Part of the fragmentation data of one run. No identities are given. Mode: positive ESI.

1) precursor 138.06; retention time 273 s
95.967 <999> 119.951 <857> 109.981 <608> 121.072 <399> 96.962 <353> 111.085 <234> 109.041 <171> 82.004 <168> 95.002 <122> 68.913 <119> 55.968 <73> 123.064 <65> 57.906 <55> 79.113 <38> 90.968 <34> 70.000 <14>

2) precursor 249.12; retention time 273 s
230.980 <999> 231.992 <137> 221.060 <101> 205.118 <96> 230.054 <95> 203.133 <85> 204.160 <59> 189.113 <49> 207.057 <42> 189.955 <39> 219.068 <30> 217.031 <25> 206.177 <25> 191.168 <25> 213.000 <23> 193.145 <20> 217.981 <19> 219.994 <17> 187.099 <17> 202.086 <16> 233.126 <15> 174.020 <15> 162.163 <15> 234.049 <14> 160.031 <13> 222.012 <12> 177.037 <11> 173.158 <11> 163.172 <10> 184.966 <10>

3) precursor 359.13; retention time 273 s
340.998 <999> 342.077 <437> 340.254 <171> 322.926 <122> 313.066 <122> 315.181 <116> 314.090 <96> 324.025 <64> 297.179 <63> 295.099 <63> 299.182 <62> 350.108 <50> 331.098 <44> 298.135 <40> 315.988 <36> 300.172 <30> 285.152 <29> 301.213 <27> 305.175 <27> 280.277 <25> 259.044 <25> 230.233 <23> 311.057 <23> 328.126 <23> 332.112 <22> 213.127 <21> 304.215 <20> 342.924 <20> 266.999 <20> 261.992 <20> 284.072 <19> 233.016 <19> 296.233 <19> 309.175 <18> 327.040 <18> 172.016 <17>

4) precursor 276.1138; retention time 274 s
258.057 <999> 258.955 <223> 230.116 <196> 232.160 <181> 216.069 <160> 248.092 <143> 214.181 <106> 231.032 <91> 240.154 <84> 202.115 <78> 218.153 <63> 234.101 <58> 203.171 <49> 217.065 <47> 186.157 <43> 244.200 <41> 188.036 <41> 174.107 <40> 261.110 <39> 241.069 <38> 233.067 <38> 184.098 <38> 162.052 <33> 205.982 <32> 205.128 <31> 212.177 <30> 187.010 <29> 190.018 <27> 135.971 <27> 176.089 <24> 160.149 <24> 157.929 <23> 138.105 <23> 215.076 <22> 210.862 <21> 257.263 <21>

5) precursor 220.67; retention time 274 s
202.040 <999> 203.011 <876> 174.069 <495> 175.063 <209> 177.074 <207> 191.943 <130> 203.939 <128> 176.023 <128> 124.030 <126> 177.994 <108> 191.149 <104> 193.106 <91> 161.086 <87> 179.058 <82> 162.060 <77> 163.178 <72> 189.227 <64> 160.067 <57> 135.106 <56> 149.969 <53> 164.149 <46> 188.030 <42> 212.148 <42> 183.998 <34> 205.069 <33> 198.144 <32> 137.142 <31> 83.922 <31> 170.154 <31> 179.864 <30> 134.180 <29> 150.839 <29> 82.014 <28> 184.910 <27> 125.123 <27> 190.020 <27>

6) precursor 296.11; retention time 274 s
232.030 <999> 250.114 <760> 278.103 <743> 277.089 <235> 279.020 <151> 236.064 <85> 252.079 <83> 234.098 <80> 260.104 <70> 251.115 <63> 249.191 <52> 261.093 <49> 208.201 <42> 268.135 <36> 264.258 <32> 235.179 <32> 233.139 <32> 214.051 <28> 254.168 <26> 216.263 <26> 194.156 <25> 237.126 <23> 248.242 <19> 275.832 <17> 259.144 <17> 162.128 <16> 182.042 <16> 206.103 <16> 207.163 <16> 287.185 <15> 222.040 <15> 209.118 <15> 186.085 <14> 253.149 <14> 164.050 <14> 224.113 <14>

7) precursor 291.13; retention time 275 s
273.064 <999> 274.057 <296> 245.004 <155> 255.105 <148> 247.068 <123> 272.099 <101> 246.124 <86> 256.181 <70> 232.177 <65> 248.218 <56> 262.998 <54> 230.210 <47> 219.149 <41> 204.155 <36> 179.018 <36> 145.007 <34> 203.219 <31> 220.100 <30> 231.075 <30> 233.061 <26> 282.035 <26> 228.994 <24> 118.856 <24> 205.117 <23> 189.949 <23> 218.003 <22> 217.206 <21> 188.094 <20> 135.990 <19> 244.011 <17> 254.297 <16> 250.070 <16> 259.183 <15> 261.148 <15> 270.034 <14> 249.145 <13>

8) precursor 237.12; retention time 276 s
219.058 <999> 220.004 <279> 191.062 <118> 209.246 <99> 193.043 <67> 176.950 <52> 123.988 <44> 195.008 <42> 207.000 <40> 201.055 <38> 175.105 <34> 178.049 <31> 205.191 <26> 181.045 <24> 176.060 <22> 191.959 <20> 228.786 <19> 162.826 <18> 139.832 <18> 228.085 <18> 164.032 <17> 148.077 <17> 150.084 <14> 164.917 <14> 120.978 <14> 179.179 <13> 194.115 <12> 153.111 <12> 218.058 <12> 109.110 <11> 138.156 <11> 135.020 <10> 167.200 <10> 189.043 <10>

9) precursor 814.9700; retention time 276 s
796.092 <999> 797.236 <314> 653.562 <262> 796.654 <206> 712.073 <200> 786.856 <161> 707.139 <154> 673.291 <140> 410.999 <136> 754.203 <132> 646.827 <128> 770.360 <122> 714.259 <118> 797.956 <116> 565.460 <106> 752.224 <105> 449.064 <98> 651.061 <96> 479.067 <94> 741.947 <93> 520.297 <93> 498.148 <92> 720.244 <91> 791.963 <90> 586.155 <88> 778.050 <88> 360.346 <88> 312.162 <82> 402.098 <79> 733.697 <79> 485.843 <76> 405.918 <75> 574.286 <74> 308.328 <74> 357.932 <68> 477.892 <67>

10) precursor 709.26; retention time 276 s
691.150 <999> 692.119 <771> 673.124 <191> 665.269 <140> 690.627 <115> 666.215 <104> 463.687 <90> 607.728 <84> 673.787 <83> 621.633 <77> 606.302 <66> 689.768 <64> 508.282 <59> 576.869 <57> 608.337 <50> 593.731 <47> 371.250 <47> 677.904 <46> 249.130 <44> 322.660 <44> 419.170 <41> 468.101 <40> 327.183 <39> 638.089 <39> 632.270 <38> 622.344 <37> 319.203 <36> 625.396 <35> 546.241 <34> 650.237 <33> 655.533 <33> 560.120 <31> 692.780 <31> 510.813 <30> 350.101 <29> 455.338 <29>

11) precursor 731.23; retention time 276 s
713.200 <999> 669.126 <262> 695.127 <243> 712.369 <169> 677.146 <137> 656.931 <118> 692.981 <116> 687.042 <111> 714.182 <107> 686.106 <82> 633.155 <82> 642.083 <81> 695.721 <74> 604.872 <73> 659.396 <71> 635.751 <70> 342.164 <69> 388.873 <67> 698.863 <63> 608.097 <62> 651.129 <61> 358.135 <61> 721.427 <61> 307.175 <60> 544.256 <60> 461.257 <58> 439.280 <57> 698.056 <57> 416.266 <53> 618.492 <52> 672.081 <52> 670.478 <52> 667.223 <50> 425.964 <48> 316.328 <45> 409.093 <45>

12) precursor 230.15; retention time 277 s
125.942 <999> 212.020 <638> 213.101 <162> 202.176 <149> 97.943 <120> 184.113 <101> 169.991 <74> 194.123 <68> 186.030 <54> 185.160 <51> 116.986 <45> 84.038 <39> 168.105 <35> 156.141 <34> 198.136 <33> 199.096 <32> 189.066 <32> 165.899 <27> 220.794 <22> 158.154 <21> 174.023 <20> 176.194 <19> 182.985 <19> 148.137 <19> 121.914 <18> 115.951 <17> 170.976 <17> 195.220 <17> 152.823 <16> 144.133 <14> 154.081 <13> 215.083 <12> 125.083 <12> 203.208 <12> 182.219 <11> 179.912 <11>

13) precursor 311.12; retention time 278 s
293.023 <999> 294.083 <215> 267.167 <119> 265.130 <119> 275.025 <89> 249.090 <65> 251.052 <65> 283.091 <62> 266.189 <45> 279.082 <34> 247.006 <29> 251.940 <29> 250.105 <28> 230.992 <27> 237.172 <23> 223.033 <23> 239.052 <22> 257.076 <22> 229.045 <21> 269.200 <20> 276.040 <19> 281.162 <19> 232.035 <18> 233.035 <15> 248.085 <15> 137.963 <14> 253.247 <14> 301.679 <13> 268.082 <12> 180.192 <12> 164.205 <12> 302.784 <12> 234.005 <12> 238.254 <11>

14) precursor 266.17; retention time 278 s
248.075 <999> 149.931 <214> 220.203 <205> 249.052 <158> 198.009 <156> 180.160 <135> 222.018 <128> 238.068 <98> 206.039 <80> 204.105 <75> 230.093 <64> 164.197 <53> 256.813 <48> 181.112 <47> 233.998 <42> 202.063 <38> 221.118 <36> 210.158 <30> 231.178 <28> 188.014 <26> 207.170 <26> 163.128 <26> 166.145 <26> 203.003 <26> 208.100 <25> 224.182 <25> 191.979 <22> 235.988 <21> 178.056 <21> 194.089 <20> 193.139 <19> 176.073 <18> 162.072 <18> 167.141 <17> 179.178 <16> 128.139 <16>

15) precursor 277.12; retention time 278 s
259.062 <999> 231.088 <390> 233.221 <230> 260.154 <228> 213.077 <99> 231.989 <89> 235.117 <78> 240.950 <69> 215.062 <65> 217.178 <56> 249.103 <56> 218.110 <37> 191.097 <36> 247.099 <34> 216.218 <32> 258.048 <31> 204.182 <27> 245.038 <23> 188.068 <22> 219.159 <21> 202.987 <17> 177.916 <17> 229.952 <17> 187.074 <16> 192.906 <16> 261.960 <16> 189.197 <15> 245.866 <15> 268.147 <14> 234.024 <13> 181.986 <13> 204.960 <12> 250.124 <12> 174.049 <12> 176.059 <11> 158.134 <11>

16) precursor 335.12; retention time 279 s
317.120 <999> 318.109 <253> 291.186 <183> 299.057 <146> 289.117 <126> 316.259 <96> 290.075 <85> 275.111 <63> 292.159 <56> 273.288 <50> 246.085 <48> 262.096 <42> 275.966 <40> 245.154 <35> 303.199 <35> 307.071 <34> 274.036 <33> 258.085 <32> 272.053 <30> 305.382 <29> 271.195 <25> 319.139 <23> 235.012 <23> 263.220 <22> 300.134 <19> 205.136 <19> 265.191 <17> 247.034 <17> 166.004 <17> 259.065 <16> 255.186 <16> 176.055 <16> 281.098 <15> 229.079 <15> 233.033 <15> 264.325 <14>

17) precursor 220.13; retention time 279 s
202.070 <999> 174.072 <301> 203.031 <201> 176.029 <145> 178.073 <125> 192.040 <109> 205.095 <76> 164.025 <71> 187.890 <69> 174.970 <48> 161.179 <44> 160.107 <43> 151.171 <42> 150.100 <41> 163.128 <38> 189.907 <34> 201.184 <32> 191.091 <30> 145.908 <27> 184.101 <23> 137.036 <23> 133.951 <23> 197.888 <23> 204.109 <22> 132.082 <21> 189.010 <20> 147.979 <20> 193.190 <20> 162.131 <20> 149.036 <20> 136.088 <18> 177.008 <18> 97.955 <18> 166.133 <15> 94.065 <15> 89.957 <15>

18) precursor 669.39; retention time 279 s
651.085 <999> 651.982 <272> 625.025 <206> 633.101 <129> 625.620 <120> 615.857 <100> 653.350 <72> 485.167 <64> 545.408 <60> 634.297 <59> 565.219 <59> 541.096 <59> 614.945 <58> 355.128 <56> 589.335 <56> 315.292 <54> 311.352 <51> 595.096 <49> 478.091 <48> 624.357 <48> 587.087 <44> 652.608 <41> 507.391 <40> 534.149 <38> 419.290 <38> 360.973 <37> 579.328 <37> 627.959 <36> 527.052 <35> 299.310 <34> 606.748 <34> 568.136 <34> 528.137 <33> 483.011 <33> 411.077 <31> 469.421 <29>

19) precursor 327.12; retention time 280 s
309.103 <999> 310.181 <259> 281.026 <149> 283.088 <146> 291.161 <109> 308.124 <71> 265.101 <56> 267.040 <55> 263.053 <52> 284.140 <46> 292.062 <45> 282.113 <42> 270.204 <36> 299.057 <36> 290.040 <31> 239.130 <30> 238.052 <28> 317.907 <26> 253.108 <26> 269.181 <24> 255.146 <20> 296.719 <19> 266.072 <19> 242.078 <17> 197.138 <17> 184.228 <16> 294.800 <16> 251.047 <16> 247.083 <16> 273.188 <16> 318.654 <15> 280.221 <14> 174.945 <14> 250.039 <14> 252.214 <14> 274.069 <13>

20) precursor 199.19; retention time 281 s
181.013 <999> 157.933 <316> 163.071 <216> 182.091 <185> 166.970 <157> 170.903 <153> 155.094 <104> 153.087 <100> 151.041 <88> 139.015 <85> 108.957 <81> 111.044 <78> 96.988 <76> 97.919 <67> 82.933 <65> 135.062 <61> 157.023 <55> 156.011 <55> 69.009 <55> 122.943 <48> 92.925 <45> 125.078 <44> 107.096 <43> 129.105 <42> 154.018 <40> 126.080 <39> 135.998 <37> 69.971 <36> 121.019 <35> 133.161 <34> 104.939 <34> 72.006 <31> 110.018 <31> 84.003 <30> 85.993 <29> 190.183 <28>

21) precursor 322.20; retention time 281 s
304.193 <999> 192.102 <708> 305.150 <260> 294.218 <183> 276.102 <162> 123.008 <151> 278.211 <118> 207.996 <92> 122.046 <85> 286.144 <85> 262.114 <73> 260.180 <73> 136.034 <67> 221.937 <49> 277.067 <48> 287.055 <42> 264.145 <32> 220.001 <30> 206.151 <29> 119.948 <28> 96.068 <27> 234.036 <27> 279.220 <24> 313.231 <23> 242.241 <23> 238.228 <21> 236.157 <21> 233.150 <20> 210.027 <19> 280.047 <19> 107.968 <19> 268.045 <18> 216.232 <18> 191.170 <18> 134.147 <17> 230.114 <17>

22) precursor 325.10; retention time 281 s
268.070 <999> 307.037 <815> 269.121 <365> 308.009 <127> 279.103 <103> 281.079 <85> 306.267 <81> 289.082 <80> 263.055 <71> 265.090 <50> 280.075 <50> 212.099 <41> 297.204 <38> 261.024 <28> 293.143 <27> 264.148 <24> 290.091 <24> 217.139 <21> 262.221 <21> 237.094 <17> 235.243 <14> 183.980 <14> 242.950 <13> 315.880 <13> 282.766 <13> 212.970 <12> 252.223 <12> 248.183 <11> 238.016 <11> 154.077 <11> 259.048 <11> 245.094 <10> 251.124 <10> 265.845 <10>

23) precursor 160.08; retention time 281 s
141.923 <999> 143.028 <316> 114.008 <173> 99.918 <158> 88.049 <154> 118.035 <130> 145.046 <109> 99.021 <98> 131.967 <91> 127.911 <84> 116.920 <80> 101.001 <59> 57.960 <49> 87.045 <39> 118.919 <22> 130.877 <21> 109.969 <21> 69.944 <18> 58.946 <17> 59.941 <14> 86.052 <12> 106.877 <11> 111.917 <10> 105.959 <10>

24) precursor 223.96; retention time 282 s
205.946 <999> 205.088 <676> 177.115 <217> 207.070 <160> 178.094 <144> 180.051 <103> 164.024 <100> 195.084 <96> 163.029 <85> 179.134 <77> 150.105 <76> 164.984 <75> 196.134 <67> 209.178 <64> 181.979 <62> 181.105 <61> 166.059 <59> 123.020 <36> 194.011 <32> 121.106 <31> 151.118 <30> 167.063 <29> 124.011 <28> 98.000 <28> 135.038 <28> 138.120 <27> 193.156 <26> 162.148 <24> 191.009 <23> 148.961 <22> 161.162 <20> 137.073 <20> 136.032 <19> 160.186 <19> 154.063 <19> 192.014 <18>

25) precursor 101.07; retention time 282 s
82.873 <999> 58.909 <439> 74.030 <401> 84.054 <157> 73.076 <136> 57.973 <54> 76.999 <42> 55.891 <19>

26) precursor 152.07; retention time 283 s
109.947 <999> 133.926 <840> 124.067 <317> 110.853 <271> 134.974 <267> 82.879 <232> 107.069 <147> 94.060 <105> 125.040 <93> 96.071 <91> 98.072 <76> 81.869 <70> 105.970 <64> 108.147 <61> 108.989 <58> 55.945 <50> 123.075 <43> 88.926 <30> 137.120 <28> 119.890 <24> 69.920 <24> 116.088 <23> 117.118 <13> 83.968 <11>

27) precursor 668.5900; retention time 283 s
650.081 <999> 651.162 <412> 632.088 <142> 624.224 <104> 606.382 <94> 633.232 <82> 614.891 <63> 659.386 <57> 625.091 <56> 631.525 <54> 622.117 <52> 433.853 <51> 614.281 <48> 316.250 <48> 597.252 <46> 623.242 <46> 437.029 <41> 590.309 <41> 632.602 <39> 474.251 <33> 353.052 <33> 607.317 <33> 652.419 <33> 579.219 <32> 508.557 <32> 628.898 <31> 560.272 <28> 323.818 <28> 476.961 <28> 596.631 <27> 507.318 <27> 587.797 <26> 587.079 <24> 586.314 <23> 592.167 <23> 503.985 <23>

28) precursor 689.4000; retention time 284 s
671.049 <999> 671.882 <308> 645.072 <283> 627.168 <167> 629.119 <162> 653.913 <152> 635.915 <148> 653.111 <140> 609.172 <123> 247.206 <93> 618.051 <87> 584.370 <82> 628.470 <82> 592.642 <81> 376.412 <78> 347.990 <78> 672.392 <76> 385.316 <72> 679.949 <65> 624.968 <63> 513.318 <61> 651.221 <61> 645.930 <58> 309.177 <58> 331.229 <58> 536.832 <58> 578.851 <57> 251.749 <56> 590.288 <55> 388.236 <55> 431.125 <55> 505.661 <54> 448.080 <53> 313.225 <51> 530.520 <46> 459.119 <45>

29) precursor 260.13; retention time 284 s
242.045 <999> 214.166 <255> 242.987 <178> 196.133 <172> 216.130 <168> 198.207 <127> 170.039 <117> 231.964 <104> 224.011 <101> 186.009 <91> 241.139 <70> 167.991 <64> 217.018 <62> 218.166 <60> 200.064 <57> 225.056 <51> 199.011 <44> 189.097 <44> 215.114 <40> 202.070 <36> 229.081 <32> 201.032 <31> 231.002 <30> 173.002 <26> 171.169 <26> 190.010 <24> 158.092 <24> 178.089 <23> 213.125 <23> 145.918 <23> 134.163 <23> 174.001 <22> 135.064 <21> 237.141 <18> 171.899 <18> 175.114 <18>

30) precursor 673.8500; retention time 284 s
656.079 <999> 655.069 <878> 629.138 <329> 619.954 <227> 646.267 <199> 638.088 <198> 618.955 <153> 638.861 <151> 629.985 <149> 612.106 <143> 585.114 <135> 637.182 <116> 566.259 <107> 630.551 <98> 611.111 <93> 418.246 <80> 594.399 <73> 498.424 <72> 620.956 <69> 627.237 <69> 583.201 <69> 649.258 <68> 628.317 <64> 596.842 <62> 280.207 <60> 656.958 <60> 555.991 <59> 327.273 <58> 550.322 <55> 609.963 <51> 542.215 <48> 399.364 <46> 601.515 <45> 344.016 <45> 650.925 <45> 338.385 <44>

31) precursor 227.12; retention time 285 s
209.046 <999> 180.968 <243> 199.050 <215> 209.982 <169> 191.129 <101> 183.178 <88> 168.113 <65> 155.046 <63> 185.067 <62> 167.004 <58> 182.184 <55> 169.059 <46> 195.084 <43> 166.042 <43> 184.071 <40> 94.915 <38> 128.960 <34> 153.024 <30> 98.921 <28> 212.207 <26> 164.173 <26> 85.006 <25> 180.141 <25> 191.964 <24> 165.083 <22> 125.979 <19> 177.108 <19> 140.031 <19> 113.137 <19> 138.126 <18> 178.048 <18> 111.019 <17> 144.953 <17> 178.968 <16> 133.123 <16> 151.138 <16>

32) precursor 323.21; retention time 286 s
305.136 <999> 193.136 <292> 279.031 <169> 306.066 <167> 277.064 <148> 192.172 <124> 261.176 <96> 287.121 <89> 295.257 <80> 262.975 <71> 122.976 <66> 278.081 <57> 121.936 <38> 291.175 <37> 262.114 <33> 191.147 <25> 124.090 <25> 249.196 <25> 211.117 <25> 264.166 <24> 137.048 <24> 288.055 <23> 233.135 <22> 136.053 <22> 177.158 <19> 119.987 <18> 215.214 <18> 207.161 <16> 218.123 <15> 265.115 <15> 280.075 <15> 223.096 <14> 293.258 <14> 260.256 <14> 314.270 <14> 247.286 <13>

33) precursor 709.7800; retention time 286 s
691.052 <999> 691.968 <743> 674.090 <250> 673.193 <247> 665.219 <191> 666.218 <173> 697.641 <133> 664.517 <109> 597.246 <78> 555.812 <77> 637.077 <75> 679.481 <72> 342.357 <69> 418.163 <66> 584.244 <63> 356.231 <58> 700.819 <56> 531.975 <48> 629.096 <48> 384.121 <48> 410.802 <47> 508.167 <44> 244.166 <44> 568.899 <41> 437.487 <41> 557.241 <39> 471.402 <37> 675.069 <37> 682.302 <37> 414.843 <36> 618.233 <36> 365.434 <35> 603.585 <34> 477.984 <34> 576.310 <34> 548.411 <33>

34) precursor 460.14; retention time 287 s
442.182 <999> 442.988 <378> 441.125 <330> 424.988 <243> 424.058 <165> 416.153 <154> 415.140 <102> 414.171 <97> 396.980 <77> 407.029 <75> 417.268 <64> 400.083 <56> 406.150 <50> 398.123 <49> 399.129 <48> 380.038 <45> 396.232 <42> 370.091 <37> 371.200 <37> 450.751 <37> 357.344 <36> 432.276 <33> 388.268 <33> 423.054 <29> 405.365 <28> 429.192 <25> 433.074 <25> 389.194 <25> 318.143 <23> 413.265 <23> 409.070 <22> 378.269 <22> 362.419 <21> 401.065 <20> 374.249 <20> 169.833 <19>

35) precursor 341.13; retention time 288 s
323.099 <999> 324.056 <201> 322.190 <199> 295.061 <144> 297.099 <94> 304.996 <90> 296.070 <68> 281.210 <53> 279.118 <41> 277.074 <33> 313.206 <32> 298.184 <24> 310.303 <21> 270.246 <18> 280.185 <18> 266.852 <18> 311.290 <17> 304.096 <16> 293.978 <16> 265.205 <16> 240.866 <16> 305.990 <16> 299.075 <15> 282.047 <15> 252.210 <14> 291.160 <13> 263.075 <12> 235.949 <12> 191.065 <12> 128.168 <12> 268.234 <11> 208.161 <11> 269.236 <11> 260.145 <11> 261.245 <10> 194.167 <10>

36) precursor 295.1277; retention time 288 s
277.071 <999> 251.114 <280> 276.125 <188> 278.131 <173> 249.115 <122> 233.043 <113> 259.113 <110> 267.108 <109> 250.154 <108> 234.065 <60> 192.079 <52> 232.072 <51> 248.086 <48> 236.132 <45> 231.006 <38> 260.077 <37> 235.221 <34> 263.252 <32> 252.163 <28> 265.109 <27> 220.953 <25> 207.118 <24> 220.207 <23> 197.144 <19> 205.142 <19> 164.095 <17> 230.137 <16> 193.126 <16> 206.228 <15> 214.110 <14> 198.130 <14> 151.017 <14> 187.135 <14> 252.969 <13> 165.993 <13> 215.172 <13>

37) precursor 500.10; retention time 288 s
482.150 <999> 483.088 <310> 464.954 <260> 464.041 <217> 456.222 <153> 481.110 <115> 446.172 <66> 454.087 <65> 411.412 <50> 420.170 <49> 437.109 <44> 428.188 <43> 447.048 <40> 436.319 <35> 438.205 <31> 419.102 <30> 490.508 <29> 385.057 <27> 491.790 <25> 409.126 <25> 440.258 <24> 427.324 <24> 410.214 <23> 441.353 <23> 329.141 <23> 294.147 <23> 397.249 <23> 402.099 <21> 471.056 <21> 468.042 <20> 421.960 <20> 439.005 <19> 457.345 <19> 455.004 <19> 465.852 <18> 463.381 <18>

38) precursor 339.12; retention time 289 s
321.135 <999> 293.035 <179> 322.031 <159> 295.189 <139> 303.050 <106> 277.138 <80> 279.141 <71> 294.133 <58> 311.087 <56> 320.257 <47> 278.106 <42> 307.031 <39> 259.199 <39> 275.102 <38> 250.048 <34> 265.074 <29> 280.180 <27> 261.106 <25> 241.088 <25> 296.173 <25> 330.141 <24> 240.085 <23> 220.040 <22> 251.136 <21> 249.106 <18> 302.135 <18> 285.014 <17> 202.135 <16> 267.154 <16> 233.141 <16> 281.171 <15> 247.056 <14> 257.033 <13> 239.033 <13> 235.125 <13> 297.159 <13>

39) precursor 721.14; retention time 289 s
703.116 <999> 702.212 <238> 684.978 <214> 677.405 <183> 704.055 <155> 684.097 <86> 711.342 <82> 658.039 <76> 640.531 <75> 641.230 <74> 592.252 <66> 679.143 <64> 632.995 <63> 535.092 <62> 569.279 <54> 639.649 <54> 672.003 <53> 514.004 <53> 658.972 <51> 662.854 <49> 618.398 <48> 676.014 <47> 435.500 <46> 579.340 <44> 645.393 <42> 297.366 <41> 665.945 <40> 660.329 <40> 611.999 <40> 558.577 <38> 657.114 <37> 593.247 <37> 549.232 <37> 439.097 <36> 349.214 <35> 522.218 <33>

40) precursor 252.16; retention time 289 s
234.063 <999> 164.028 <166> 235.038 <120> 208.085 <106> 192.087 <105> 206.105 <101> 224.218 <62> 216.071 <31> 193.134 <26> 210.200 <24> 220.141 <22> 178.103 <21> 194.164 <21> 233.272 <20> 182.095 <20> 206.972 <18> 165.184 <18> 190.095 <17> 165.963 <15> 242.962 <14> 208.845 <14> 181.193 <12> 204.758 <12> 177.015 <12> 139.141 <11> 180.087 <11> 191.040 <11>

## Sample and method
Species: Spheciospongia vesparium
Mass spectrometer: 7T LTQ FT Ultra, Thermo Fisher Scientific
Treatment: inhalant reef water
Setting: near-shore hard bottom reef
Material: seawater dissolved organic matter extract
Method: reverse phase LC, positive ESI, FT-ICR
Study: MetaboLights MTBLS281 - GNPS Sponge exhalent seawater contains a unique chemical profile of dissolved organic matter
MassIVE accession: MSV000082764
